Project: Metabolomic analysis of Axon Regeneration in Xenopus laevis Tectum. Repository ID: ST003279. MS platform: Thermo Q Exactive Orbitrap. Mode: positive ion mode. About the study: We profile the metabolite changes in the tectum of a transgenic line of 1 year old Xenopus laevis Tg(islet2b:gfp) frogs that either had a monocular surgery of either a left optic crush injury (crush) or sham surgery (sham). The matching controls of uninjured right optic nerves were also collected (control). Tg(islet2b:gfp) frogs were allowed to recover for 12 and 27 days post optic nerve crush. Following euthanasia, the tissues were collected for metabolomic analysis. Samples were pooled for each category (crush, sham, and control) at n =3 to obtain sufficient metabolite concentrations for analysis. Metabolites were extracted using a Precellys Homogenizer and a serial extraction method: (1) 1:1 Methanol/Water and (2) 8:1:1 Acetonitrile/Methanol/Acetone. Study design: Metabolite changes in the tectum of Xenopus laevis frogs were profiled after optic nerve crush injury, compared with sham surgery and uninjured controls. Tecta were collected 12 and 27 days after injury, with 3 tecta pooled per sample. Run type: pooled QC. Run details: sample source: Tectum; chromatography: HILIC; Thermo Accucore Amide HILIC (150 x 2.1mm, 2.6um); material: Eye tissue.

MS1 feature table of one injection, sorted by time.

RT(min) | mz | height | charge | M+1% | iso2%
0.08 | 83.056 | 1.7e5 | - | - | -
0.11 | 313.197 | 2.7e5 | - | - | -
0.13 | 263.088 | 2.0e5 | - | - | -
0.13 | 261.130 | 2.0e5 | - | - | -
0.13 | 173.078 | 8.2e4 | - | - | -
0.15 | 285.327 | 1.3e5 | - | - | -
0.15 | 274.169 | 6.1e4 | - | - | -
0.17 | 709.489 | 5.9e4 | - | - | -
0.17 | 830.499 | 5.2e4 | - | - | -
0.18 | 128.107 | 6.6e4 | - | - | -
0.18 | 87.708 | 4.9e4 | - | - | -
0.18 | 208.169 | 4.6e4 | - | - | -
0.18 | 355.123 | 4.5e4 | - | - | -
0.18 | 508.319 | 4.5e4 | - | - | -
0.18 | 340.257 | 4.4e4 | - | - | -
0.18 | 315.307 | 4.4e4 | - | - | -
0.18 | 344.326 | 4.3e4 | - | - | -
0.18 | 214.252 | 3.9e4 | - | - | -
0.18 | 272.184 | 3.5e4 | - | - | -
0.18 | 521.334 | 3.5e4 | - | - | -
0.18 | 183.193 | 3.4e4 | - | - | -
0.20 | 87.706 | 4.8e4 | - | - | -
0.22 | 101.116 | 5.4e4 | - | - | -
0.22 | 119.126 | 5.0e4 | - | - | -
0.24 | 282.314 | 3.1e5 | - | - | -
0.24 | 284.339 | 2.0e5 | - | - | -
0.24 | 229.271 | 6.8e4 | - | - | -
0.24 | 174.185 | 6.4e4 | - | - | -
0.24 | 326.156 | 5.9e4 | - | - | -
0.24 | 145.133 | 5.7e4 | - | - | -
0.24 | 194.146 | 5.2e4 | - | - | -
0.24 | 198.087 | 5.1e4 | - | - | -
0.24 | 787.476 | 4.9e4 | - | - | -
0.24 | 277.104 | 4.5e4 | - | - | -
0.24 | 182.138 | 4.4e4 | - | - | -
0.24 | 278.080 | 4.4e4 | - | - | -
0.24 | 193.133 | 4.4e4 | - | - | -
0.24 | 507.325 | 4.1e4 | - | - | -
0.24 | 302.283 | 4.1e4 | - | - | -
0.24 | 165.112 | 4.0e4 | - | - | -
